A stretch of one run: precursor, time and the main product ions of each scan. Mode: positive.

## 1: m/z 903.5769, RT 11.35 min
<peak_mz>900.850 887.771 886.769 885.759 855.349 853.993 853.743 833.843 832.788 831.790 828.737 826.741 825.731 771.051 704.675 703.682 703.055 659.686 635.035 604.486 591.394 575.383 572.936 567.029 531.382 494.680 481.452 470.340 431.020 429.196 374.239 365.216 328.224 227.007 216.973 159.007</peak_mz>
<height>17 25 27 100 18 18 33 25 38 21 30 24 57 26 25 42 50 18 30 18 23 25 17 28 24 20 17 17 24 23 17 17 17 64 17 32</height>

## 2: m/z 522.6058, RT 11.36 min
<peak_mz>520.829 520.735 520.704 520.466 519.885 519.581 518.887 513.933 513.676 483.585 481.014 480.744 477.727 475.363 474.027 467.462 462.422 457.043 431.812 411.274 411.190 407.046 389.046 385.451 383.230 322.011 321.014 301.355 288.978 265.272 253.002 223.282 217.032 184.975</peak_mz>
<height>100 28 26 44 25 26 25 25 31 29 26 83 30 30 26 42 28 25 29 27 31 38 26 31 25 33 24 35 36 28 28 28 25 29</height>

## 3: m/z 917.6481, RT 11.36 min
<peak_mz>915.115 914.027 860.040 859.048 858.027 855.049 848.027 847.031 833.950 802.944 778.186 745.840 704.842 653.464 625.665 592.532 563.536 494.803 491.493 477.521 470.558 469.557 466.851 438.709 352.275 351.283 336.272 333.249 311.253 305.253 293.241 292.226 287.226 265.239 259.234 219.204</peak_mz>
<height>43 30 60 60 77 26 25 34 31 27 25 46 29 27 29 25 26 35 25 35 72 99 31 63 33 40 24 58 60 100 35 27 30 37 31 26</height>

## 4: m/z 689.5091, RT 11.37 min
<peak_mz>687.895 687.842 686.837 686.771 685.104 651.775 642.684 623.713 622.775 622.706 620.780 579.651 578.661 577.655 574.682 558.077 533.630 510.617 489.376 465.476 449.471 431.125 421.087 415.987 409.403 355.074 301.352 299.056 288.335 266.271 233.276 227.057 201.051 190.004 155.141 146.189</peak_mz>
<height>38 38 54 64 41 48 38 44 54 59 38 49 36 98 44 44 36 38 42 100 48 36 41 40 41 42 39 44 41 47 44 52 37 39 41 50</height>

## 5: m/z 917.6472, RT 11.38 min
<peak_mz>916.112 915.114 901.987 860.991 860.029 859.036 858.019 846.008 832.963 745.842 677.625 651.587 591.541 578.587 563.539 515.499 503.488 494.808 492.450 470.556 469.559 467.774 438.710 431.118 407.365 391.480 363.120 351.277 333.258 311.262 305.257 295.081 287.232 269.211 227.063 159.034</peak_mz>
<height>23 52 40 20 24 46 57 32 22 36 44 21 26 21 25 26 22 61 20 39 100 31 29 35 24 27 25 76 36 24 28 25 46 23 36 20</height>

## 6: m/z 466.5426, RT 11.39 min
<peak_mz>464.750 463.669 450.552 412.406 352.969 340.862 329.322 269.785 235.272 227.065 135.151 117.158</peak_mz>
<height>40 49 48 49 48 65 64 48 38 100 52 57</height>

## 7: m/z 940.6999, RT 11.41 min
<peak_mz>938.990 938.131 938.010 937.021 881.099 860.027 858.026 835.854 831.998 828.957 772.896 771.211 704.823 703.848 703.212 694.621 656.734 567.161 557.512 521.519 504.489 503.498 496.805 495.805 494.805 486.499 481.800 466.772 431.118 374.342 363.105 353.001 279.217 259.262 227.060 159.040</peak_mz>
<height>23 10 41 22 11 10 11 10 12 11 9 10 9 9 12 15 10 14 9 9 10 20 10 61 100 10 9 9 29 13 11 9 10 10 43 17</height>

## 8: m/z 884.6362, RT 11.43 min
<peak_mz>882.005 881.935 839.281 826.009 824.996 776.918 775.914 713.823 704.857 593.570 567.170 557.643 544.562 494.812 401.266 392.368 375.345 374.343 356.327 347.335 328.357 328.312 318.334 312.300 306.341 303.379 302.322 287.288 284.304 282.025 275.216 269.091 236.237 227.060 203.179 95.880</peak_mz>
<height>18 21 19 54 100 49 30 23 21 18 20 19 18 23 18 28 21 37 19 18 22 29 18 19 18 20 31 20 20 19 18 23 19 43 20 18</height>

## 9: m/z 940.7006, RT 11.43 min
<peak_mz>938.973 938.013 937.019 905.153 882.100 881.082 859.081 831.999 818.950 792.214 769.911 706.865 704.873 703.845 703.209 635.181 609.575 567.152 506.481 504.478 499.146 498.319 495.804 494.801 483.584 481.803 441.348 431.117 374.342 331.354 282.292 227.062 219.024 213.264 202.190 122.148</peak_mz>
<height>15 24 13 14 16 13 14 15 15 15 18 15 29 36 13 28 12 26 13 12 14 16 42 100 33 12 12 25 33 12 12 35 12 13 13 12</height>

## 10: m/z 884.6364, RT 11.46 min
<peak_mz>881.912 826.015 824.993 776.904 775.983 775.912 773.907 773.857 772.864 716.823 702.126 699.765 664.716 630.703 494.810 439.733 431.111 421.435 397.340 392.354 375.335 374.388 374.340 363.102 356.317 343.937 328.314 317.361 302.318 300.302 282.286 233.196 227.062 159.043 117.130 114.146</peak_mz>
<height>29 32 36 25 20 68 40 22 22 18 17 19 18 18 26 18 18 17 19 26 32 21 100 24 25 19 65 18 23 19 17 21 94 21 20 19</height>

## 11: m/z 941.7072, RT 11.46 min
<peak_mz>940.065 939.039 881.082 833.996 831.233 828.960 771.223 770.940 768.905 704.851 703.841 699.618 661.287 659.681 635.173 573.527 567.159 541.135 518.600 499.436 495.806 494.801 477.486 431.127 375.344 374.345 351.284 327.387 302.316 295.262 271.205 244.067 227.060 217.204 209.179 169.999</peak_mz>
<height>61 19 36 17 18 49 25 17 21 23 55 48 18 17 35 18 28 17 17 17 24 100 29 25 32 27 21 17 19 18 18 18 52 18 18 18</height>

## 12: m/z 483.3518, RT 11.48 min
<peak_mz>481.779 481.752 481.108 480.968 480.920 480.780 480.462 475.375 468.473 459.656 456.805 447.282 441.511 422.217 413.452 356.657 278.987 277.065 272.127 261.994 259.711 244.204 227.058 176.190 167.060</peak_mz>
<height>51 45 5 4 8 100 6 4 4 5 5 6 6 5 5 5 5 6 5 4 4 5 6 5 5</height>

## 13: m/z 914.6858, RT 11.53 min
<peak_mz>913.096 912.075 912.024 901.973 859.033 859.019 858.026 847.020 832.942 815.945 806.875 746.839 745.858 678.631 677.623 660.605 659.606 633.667 593.568 592.546 591.542 559.496 532.506 531.498 504.500 503.487 477.495 476.486 459.451 452.738 351.275 334.269 333.257 293.244 227.061 146.182</peak_mz>
<height>16 17 9 15 9 13 19 16 18 9 9 8 17 22 33 12 31 10 9 27 100 19 12 26 16 30 9 16 9 16 23 8 10 9 20 10</height>

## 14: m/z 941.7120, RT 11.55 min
<peak_mz>940.056 939.080 923.977 909.051 882.120 881.096 876.078 858.044 833.994 832.001 828.972 805.984 766.753 700.612 699.614 673.586 656.723 635.164 571.488 567.151 543.499 540.468 520.478 506.494 499.141 495.804 494.802 477.483 374.338 369.068 305.255 300.307 284.293 227.059 205.068 159.044</peak_mz>
<height>60 58 27 27 40 51 36 30 25 39 36 30 25 30 94 30 28 24 25 30 29 25 24 25 29 51 57 27 38 24 26 24 31 100 29 32</height>

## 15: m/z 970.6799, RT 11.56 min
<peak_mz>969.178 916.113 915.113 914.121 911.712 907.255 862.985 861.984 859.035 839.250 802.931 801.937 799.930 703.210 651.179 522.852 505.594 495.809 494.807 493.505 431.116 418.381 400.375 363.104 354.343 351.277 333.254 315.240 307.274 305.253 287.235 263.253 263.219 261.237 227.061 146.187</peak_mz>
<height>11 17 22 43 10 12 14 28 20 15 19 23 10 17 12 13 11 14 18 17 15 15 20 19 16 39 10 17 16 25 17 10 12 12 100 15</height>

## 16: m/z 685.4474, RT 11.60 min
<peak_mz>683.488 673.997 672.411 667.500 664.798 657.514 652.922 633.655 620.691 602.610 600.184 578.639 553.673 551.590 546.366 538.729 538.697 533.714 494.806 475.830 406.451 385.340 382.104 340.387 339.697 327.310 317.058 309.293 279.310 253.210 244.278 227.059 182.142 181.140 159.042</peak_mz>
<height>39 38 58 43 54 47 44 39 39 51 44 41 50 39 40 40 46 40 44 38 41 40 43 42 38 39 38 47 37 41 47 100 41 40 49</height>

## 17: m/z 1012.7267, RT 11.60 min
<peak_mz>1010.127 956.165 954.139 944.150 942.146 904.064 881.258 809.809 797.152 786.877 661.117 635.528 635.191 605.492 591.684 579.123 572.668 538.517 522.874 480.506 443.443 431.128 406.389 378.447 363.106 361.156 350.301 349.382 349.296 346.330 342.329 332.268 331.274 304.347 263.258 159.041</peak_mz>
<height>41 80 56 50 100 74 61 36 37 41 40 49 37 36 37 46 43 39 48 37 43 37 50 41 55 35 35 36 61 36 37 37 37 38 48 41</height>

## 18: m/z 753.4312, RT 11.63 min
<peak_mz>751.860 750.886 749.837 712.720 711.723 710.728 709.722 709.009 693.665 690.633 688.817 688.685 687.769 686.765 686.675 686.295 685.761 653.634 649.726 648.184 635.179 618.958 538.705 510.565 495.531 468.230 431.144 421.472 421.100 391.468 379.078 253.197 243.047 227.063 181.171 159.040</peak_mz>
<height>9 9 5 13 47 14 52 5 8 5 4 5 13 29 5 5 100 5 6 5 5 5 4 4 6 4 5 4 5 5 5 5 5 10 5 6</height>

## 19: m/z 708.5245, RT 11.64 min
<peak_mz>706.870 706.154 705.857 704.849 665.777 664.858 664.777 663.772 660.420 609.692 608.687 607.685 594.677 592.669 553.596 552.597 551.592 500.151 497.576 497.511 496.508 495.503 481.503 480.504 479.484 465.086 462.484 454.050 440.417 439.413 383.322 327.248 261.307 229.251 227.059 159.045</peak_mz>
<height>5 2 15 30 12 4 53 100 2 4 12 21 3 6 2 21 67 2 3 8 30 89 2 4 3 2 3 2 11 31 9 2 2 3 3 4</height>

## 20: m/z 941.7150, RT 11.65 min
<peak_mz>940.083 829.982 828.952 771.221 769.909 768.914 700.606 686.744 685.768 651.594 635.190 522.836 499.139 494.787 482.029 474.389 454.398 431.116 419.301 375.327 337.282 282.301 280.258 279.320 278.316 278.274 277.310 277.273 275.304 241.198 228.074 227.058 217.104 159.038 122.155 91.019</peak_mz>
<height>18 11 16 12 9 11 9 11 18 11 19 11 13 12 11 8 11 11 8 9 10 9 11 17 14 16 100 26 9 8 11 27 10 8 9 9</height>

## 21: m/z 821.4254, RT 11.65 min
<peak_mz>819.107 819.045 818.976 751.878 726.786 689.871 689.800 688.755 687.772 686.763 686.586 685.761 662.842 652.031 567.174 534.596 489.074 439.500 409.461 392.441 316.350 307.225 279.220 277.068 270.231 262.279 231.042 230.268 227.056 182.134 162.212 161.187 160.194 159.037 158.174 153.161</peak_mz>
<height>6 17 8 6 6 7 5 8 8 38 6 100 8 7 5 8 5 5 5 5 6 10 10 6 5 6 7 6 20 6 6 24 6 7 7 6</height>

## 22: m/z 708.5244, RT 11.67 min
<peak_mz>706.843 705.856 704.854 687.809 686.774 669.788 668.478 666.781 665.780 664.778 664.536 663.772 638.687 608.688 607.682 593.679 592.674 580.475 553.604 552.596 551.594 497.514 496.508 495.505 495.395 441.427 440.416 439.415 420.068 384.335 383.324 362.834 338.315 327.238 285.778 147.187</peak_mz>
<height>5 14 20 2 2 3 3 9 14 49 2 100 2 15 21 2 4 2 5 22 60 9 37 90 2 2 7 23 2 3 9 2 2 2 2 3</height>

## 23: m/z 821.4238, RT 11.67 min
<peak_mz>782.611 759.950 754.772 753.903 738.892 709.270 705.791 691.567 687.777 686.766 685.764 674.860 653.706 609.752 584.150 489.573 411.415 410.426 409.409 397.391 363.086 354.427 343.372 280.222 279.218 260.250 244.054 227.059 210.179 162.205 161.186 160.188 159.166 159.043 158.983 158.173</peak_mz>
<height>5 6 7 5 5 5 7 5 13 43 100 6 5 5 5 5 5 6 6 4 4 5 5 5 6 5 5 12 5 7 11 12 5 6 6 8</height>

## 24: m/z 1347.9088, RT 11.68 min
<peak_mz>1315.333 1278.705 1195.809 1096.747 1060.294 1016.787 1012.734 1012.177 949.225 801.210 771.739 771.221 759.928 704.221 703.215 691.851 690.895 688.793 687.903 687.768 686.772 685.767 683.811 682.003 635.192 595.229 587.498 567.162 499.126 484.214 433.131 431.110 227.059</peak_mz>
<height>3 4 3 3 3 3 3 3 3 3 3 3 4 4 3 4 2 3 3 10 58 100 3 3 3 4 4 4 3 3 3 4 6</height>

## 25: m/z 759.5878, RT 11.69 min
<peak_mz>757.817 757.388 728.860 719.375 701.907 688.766 687.782 685.766 675.171 665.772 664.768 663.779 649.842 649.758 648.763 647.765 637.692 607.676 582.626 581.171 557.160 552.602 535.581 517.564 495.504 459.481 439.416 431.451 423.399 417.226 415.114 383.312 295.094 221.112 153.156 94.111</peak_mz>
<height>10 8 12 10 9 9 13 17 8 10 26 40 8 9 44 100 8 10 8 9 8 10 41 11 30 8 13 8 17 8 8 8 8 8 9 8</height>

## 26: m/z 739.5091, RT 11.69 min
<peak_mz>737.862 736.914 735.869 663.779 631.529 612.720 605.765 594.769 564.753 563.728 544.489 511.552 499.505 498.519 497.512 495.491 470.522 453.543 439.423 406.399 405.152 383.405 375.066 335.101 298.865 271.215 254.203 253.199 227.943 227.061 208.167 201.054 181.136 181.096 161.099 137.122</peak_mz>
<height>43 34 37 47 24 23 31 25 23 44 23 23 29 54 100 28 37 23 30 28 24 25 23 22 24 23 23 50 29 54 22 32 28 27 24 30</height>

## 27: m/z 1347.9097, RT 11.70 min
<peak_mz>1168.487 1105.693 1069.331 1023.942 976.209 964.956 839.262 810.258 805.522 802.468 798.981 787.906 711.851 709.945 703.879 703.768 687.775 687.340 686.771 685.762 681.445 673.889 663.768 647.284 616.431 567.163 515.111 499.148 491.377 479.979 447.387 353.065 317.085 305.126 227.059</peak_mz>
<height>4 4 4 5 2 4 4 4 5 4 4 4 3 4 5 3 17 5 43 100 4 4 4 4 4 3 4 3 4 4 4 4 4 4 5</height>

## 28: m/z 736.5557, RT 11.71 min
<peak_mz>734.934 733.906 733.756 733.368 701.225 699.313 698.718 665.801 663.769 611.622 564.746 563.739 524.757 523.699 498.520 497.511 496.562 495.560 469.507 431.228 431.120 363.100 356.345 294.226 273.215 271.207 261.276 259.259 253.190 227.059 226.147 225.187 217.240 182.145 159.042 153.127</peak_mz>
<height>31 39 27 29 32 32 27 25 34 25 34 47 29 30 30 96 31 46 30 27 47 100 25 26 26 28 25 26 73 83 27 25 37 32 52 40</height>

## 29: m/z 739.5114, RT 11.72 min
<peak_mz>737.888 736.990 736.834 736.369 735.892 709.176 685.770 671.530 664.786 663.760 651.221 606.762 567.195 499.165 497.515 496.522 483.527 439.413 435.490 435.156 431.127 383.389 364.114 337.397 272.220 253.191 235.253 235.174 227.060 199.117 191.156 176.836 163.155 159.104 129.026 113.889</peak_mz>
<height>73 36 40 27 25 25 32 27 35 25 24 23 37 28 100 30 23 23 25 23 69 51 24 30 23 66 30 23 43 31 28 28 25 22 30 25</height>

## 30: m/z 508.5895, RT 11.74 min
<peak_mz>506.812 506.772 506.454 505.803 505.733 497.338 495.409 482.328 466.726 444.507 441.524 386.170 353.064 280.292 274.939 236.253 232.128 227.056 219.992 149.099 95.130</peak_mz>
<height>100 66 60 84 69 77 58 89 69 61 61 60 71 69 60 66 61 63 58 85 71</height>

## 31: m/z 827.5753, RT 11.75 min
<peak_mz>776.891 761.952 761.853 760.944 759.941 721.819 720.817 720.651 719.817 702.833 701.798 693.172 686.789 685.827 685.770 680.814 647.754 610.745 608.645 607.635 589.617 477.444 391.472 386.283 343.288 333.332 321.703 291.093 289.211 285.045 227.062 201.828 176.113 169.182 167.199 162.179</peak_mz>
<height>10 25 17 31 79 8 11 8 100 7 16 12 10 7 11 11 13 8 13 9 12 7 12 7 7 8 7 7 7 10 16 9 7 7 9 8</height>

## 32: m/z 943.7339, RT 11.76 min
<peak_mz>942.142 942.012 941.247 941.137 927.813 881.079 832.994 831.986 805.215 779.056 738.892 700.627 699.614 687.752 685.769 497.151 495.484 431.116 393.360 392.358 382.396 375.338 374.342 363.103 299.277 291.252 285.260 278.318 277.312 277.270 230.205 228.066 227.064 217.019 138.145 129.134</peak_mz>
<height>93 18 31 100 17 26 20 25 20 17 23 17 18 17 24 17 18 42 20 19 17 18 46 18 23 20 22 39 66 20 20 27 37 17 19 18</height>

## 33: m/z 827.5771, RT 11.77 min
<peak_mz>823.916 775.904 761.936 761.841 760.943 759.945 759.807 725.281 720.826 719.809 701.798 685.777 673.785 658.484 649.771 625.168 608.638 607.637 590.750 589.619 588.208 587.643 575.685 557.126 465.779 438.430 429.390 392.469 391.467 371.313 265.209 250.273 227.060 221.177 162.192 161.186</peak_mz>
<height>10 13 19 9 68 100 9 12 22 60 15 13 10 8 10 13 11 9 9 17 11 9 11 9 8 9 9 8 14 11 9 9 18 8 8 15</height>

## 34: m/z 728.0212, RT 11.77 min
<peak_mz>688.774 687.773 686.770 685.767</peak_mz>
<height>2 10 46 100</height>

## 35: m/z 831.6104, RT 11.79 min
<peak_mz>831.606 825.358 769.803 765.440 761.941 760.940 759.950 721.817 720.825 719.816 701.794 661.785 654.805 648.761 647.755 619.810 607.635 590.628 589.610 561.168 497.568 477.439 421.110 363.376 363.094 355.086 343.383 325.236 285.226 267.214 265.194 227.065 221.188 175.150 160.044 151.048</peak_mz>
<height>14 10 10 10 15 44 73 41 51 100 29 10 10 19 13 13 28 10 28 11 10 18 10 10 17 11 10 10 17 14 16 14 10 11 13 14</height>

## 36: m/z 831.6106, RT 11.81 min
<peak_mz>830.013 829.928 829.031 776.922 775.898 773.949 762.955 761.940 761.842 760.942 759.938 721.821 720.821 719.819 663.722 649.767 648.763 608.638 607.636 589.609 533.520 495.457 477.405 463.534 431.120 429.417 391.470 363.098 321.295 284.947 227.058 194.194 175.158 173.164 159.045 126.167</peak_mz>
<height>19 16 16 17 18 15 19 36 33 82 51 18 36 100 24 20 20 18 25 24 13 14 14 13 29 18 18 19 13 15 16 13 13 23 14 13</height>

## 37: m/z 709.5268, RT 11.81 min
<peak_mz>707.923 707.463 706.936 706.873 706.837 706.723 705.855 665.769 665.191 664.776 663.773 609.691 608.686 607.681 593.659 552.598 552.113 551.664 551.593 497.509 496.583 496.507 495.851 495.503 494.801 439.417 383.325 381.889 381.080 376.883 363.096 273.297 272.300 227.056 159.038 146.858</peak_mz>
<height>8 7 8 16 14 6 13 20 6 16 77 6 7 18 8 24 7 7 66 13 8 19 6 100 6 55 15 6 6 8 6 6 6 6 6 8</height>

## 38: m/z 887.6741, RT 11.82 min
<peak_mz>886.057 885.058 848.735 828.220 825.018 821.856 776.913 775.909 761.035 710.457 644.772 635.244 615.807 613.985 590.671 567.158 564.720 495.797 374.337 363.100 356.321 356.295 346.330 329.316 302.315 301.253 300.320 284.295 282.295 273.244 272.113 227.058 223.284 207.242 189.173 48.017</peak_mz>
<height>100 74 23 20 23 20 44 39 20 26 21 20 21 22 24 37 23 21 41 35 46 20 31 20 22 27 22 22 20 21 20 60 23 26 20 20</height>

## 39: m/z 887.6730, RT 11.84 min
<peak_mz>885.853 884.838 859.324 855.949 842.578 839.340 830.811 824.838 803.690 777.707 776.733 775.719 773.708 759.767 754.023 747.739 716.333 704.665 663.561 645.548 555.359 434.997 431.020 375.257 374.250 356.242 329.227 289.175 256.237 249.062 242.983 227.191 227.004 207.231 159.001 146.168</peak_mz>
<height>100 76 21 20 20 18 42 21 19 26 42 59 26 22 20 19 20 24 18 18 18 21 21 22 21 37 23 20 21 19 19 18 47 22 29 18</height>

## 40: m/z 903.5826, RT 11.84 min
<peak_mz>901.936 901.764 887.755 886.786 885.774 837.677 832.842 831.798 791.669 772.033 771.026 770.736 703.026 661.464 637.573 635.017 631.651 601.562 593.426 567.034 548.410 538.388 521.384 520.371 519.360 518.362 505.345 500.990 499.007 460.343 382.421 363.016 333.306 328.826 295.014 227.005</peak_mz>
<height>15 12 12 16 26 12 15 16 13 11 21 10 12 11 13 13 16 10 13 11 18 23 18 30 15 11 12 10 22 13 10 26 10 10 16 100</height>

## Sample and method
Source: Cyanobacteria
Instrument: maXis
Preparation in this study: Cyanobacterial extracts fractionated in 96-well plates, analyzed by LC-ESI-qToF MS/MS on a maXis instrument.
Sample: method: LC-ESI-qToF MS/MS, maXis
Study: Cyanobacteria
MassIVE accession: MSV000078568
